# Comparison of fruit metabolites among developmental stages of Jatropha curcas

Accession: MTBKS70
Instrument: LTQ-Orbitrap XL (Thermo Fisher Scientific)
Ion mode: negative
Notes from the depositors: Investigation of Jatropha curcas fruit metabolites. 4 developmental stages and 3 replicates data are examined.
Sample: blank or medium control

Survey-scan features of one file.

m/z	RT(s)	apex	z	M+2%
348.087	1402	4.8e4	-	-
206.972	1402	4.7e4	-	-
577.566	1402	3.6e4	-	-
198.025	1402	3.2e4	-	-
577.619	1404	5.3e4	-	-
577.590	1404	3.8e4	-	-
720.195	1404	2.9e4	-	-
195.050	1404	2.6e4	-	-
348.091	1406	5.4e4	-	-
218.957	1406	5.1e4	-	-
304.099	1406	3.2e4	-	-
115.003	1408	4.5e4	-	-
188.707	1411	5.4e4	-	-
267.967	1411	4.6e4	-	-
288.946	1411	4.1e4	-	-
124.980	1411	3.7e4	-	-
577.523	1411	3.4e4	-	-
577.549	1413	4.1e4	-	-
592.048	1415	5.9e4	-	-
215.032	1415	5.9e4	-	-
577.601	1415	4.1e4	-	-
220.965	1415	3.9e4	-	-
432.078	1415	3.8e4	-	-
577.638	1415	3.1e4	-	-
577.345	1417	4.9e4	-	-
878.332	1417	4.8e4	-	-
577.438	1417	4.5e4	-	-
220.966	1417	3.4e4	-	-
222.963	1418	2.6e4	-	-
867.290	1420	5.1e4	-	-
1041.606	1420	4.0e4	-	-
188.734	1422	3.4e4	-	-
209.066	1424	4.4e4	-	-
198.020	1424	2.3e4	-	-
577.415	1425	4.8e4	-	-
1181.432	1425	4.4e4	-	-
432.062	1425	4.1e4	-	-
1042.611	1425	4.0e4	-	-
661.388	1427	4.2e4	-	-
177.040	1431	5.0e4	-	-
964.504	1432	3.9e4	-	-
267.967	1434	3.1e4	-	-
494.030	1434	2.3e4	-	-
119.035	1436	6.0e4	-	-
577.398	1438	4.6e4	-	-
577.611	1438	3.3e4	-	-
380.127	1440	2.8e4	-	-
219.845	1440	2.1e4	-	-
577.463	1443	4.0e4	-	-
222.963	1443	3.7e4	-	-
188.707	1445	5.7e4	-	-
215.032	1445	5.3e4	-	-
198.025	1445	3.4e4	-	-
577.526	1445	2.8e4	-	-
199.169	1445	2.3e4	-	-
188.707	1447	5.1e4	-	-
128.035	1447	4.3e4	-	-
242.051	1447	4.2e4	-	-
577.423	1447	3.6e4	-	-
577.306	1448	5.4e4	-	-
300.998	1448	3.5e4	-	-
244.145	1448	2.8e4	-	-
412.100	1452	2.7e4	-	-
218.957	1454	4.7e4	-	-
577.264	1455	3.9e4	-	-
792.102	1455	3.2e4	-	-
219.105	1455	2.7e4	-	-
149.045	1457	3.8e4	-	-
115.003	1461	5.0e4	-	-
323.125	1461	4.1e4	-	-
577.460	1464	5.5e4	-	-
380.127	1464	3.2e4	-	-
162.839	1466	4.5e4	-	-
206.972	1466	3.4e4	-	-
209.066	1466	3.3e4	-	-
1100.678	1470	6.0e4	-	-
577.335	1470	4.7e4	-	-
1181.435	1470	4.2e4	-	-
159.030	1470	2.8e4	-	-
964.504	1471	4.2e4	-	-
829.317	1471	3.9e4	-	-
253.056	1473	3.4e4	-	-
445.925	1473	2.6e4	-	-
267.967	1475	4.7e4	-	-
387.113	1477	6.1e4	-	-
867.291	1477	5.6e4	-	-
577.324	1477	5.5e4	-	-
720.195	1477	2.9e4	-	-
577.544	1480	5.0e4	-	-
350.104	1480	4.0e4	-	-
577.515	1482	5.5e4	-	-
577.530	1482	4.7e4	-	-
198.022	1482	2.9e4	-	-
878.331	1484	4.8e4	-	-
577.492	1484	3.5e4	-	-
1053.283	1484	3.3e4	-	-
348.091	1485	3.5e4	-	-
222.963	1485	3.4e4	-	-
141.019	1487	3.1e4	-	-
577.616	1489	4.3e4	-	-
